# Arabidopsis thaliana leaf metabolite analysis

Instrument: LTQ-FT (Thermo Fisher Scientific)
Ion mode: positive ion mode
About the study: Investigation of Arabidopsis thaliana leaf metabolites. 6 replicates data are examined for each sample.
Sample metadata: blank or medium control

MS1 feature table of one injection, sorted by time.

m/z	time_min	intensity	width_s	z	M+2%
376.031	32.36	6.0e3	15	-	-
1102.646	32.36	5.6e3	8	-	-
540.612	32.37	1.8e4	4	3	-
818.410	32.45	6.4e3	6	-	-
249.206	32.48	1.8e4	10	-	-
1146.753	32.48	1.6e4	11	-	-
1101.643	32.51	7.8e3	8	-	-
378.028	32.52	5.3e3	8	-	-
611.287	32.54	9.5e3	17	-	-
1125.632	32.56	6.1e3	9	-	-
1102.648	32.57	7.1e3	8	-	-
378.039	32.66	9.9e3	13	-	-
811.919	32.74	1.9e4	64	-	-
607.264	32.74	1.1e4	7	-	-
249.207	32.77	1.4e4	6	-	-
609.263	32.77	8.9e3	18	-	-
1101.644	32.77	8.2e3	18	-	-
1147.756	32.82	1.2e4	27	-	-
811.449	32.85	7.9e3	5	-	-
249.206	32.92	1.8e4	33	-	-
953.430	32.95	1.3e4	14	-	-
277.128	32.98	7.1e3	7	-	-
540.612	33.00	1.4e4	12	-	-
1125.630	33.00	7.4e3	9	-	-
810.888	33.02	6.3e3	6	-	-
309.004	33.06	7.6e3	9	-	-
249.206	33.09	1.8e4	15	-	-
271.188	33.09	1.0e4	17	-	-
236.185	33.15	1.6e4	3	-	-
611.287	33.15	8.8e3	26	-	-
1139.649	33.18	1.5e4	7	-	-
1125.629	33.18	7.2e3	5	-	-
311.001	33.20	9.7e3	17	-	-
378.039	33.25	1.5e4	10	-	-
376.042	33.25	1.4e4	17	-	-
810.888	33.28	8.7e3	12	-	-
376.031	33.28	4.3e3	5	-	-
309.004	33.29	1.1e4	17	-	-
1101.640	33.31	6.3e3	10	-	-
953.428	33.35	1.4e4	12	-	-
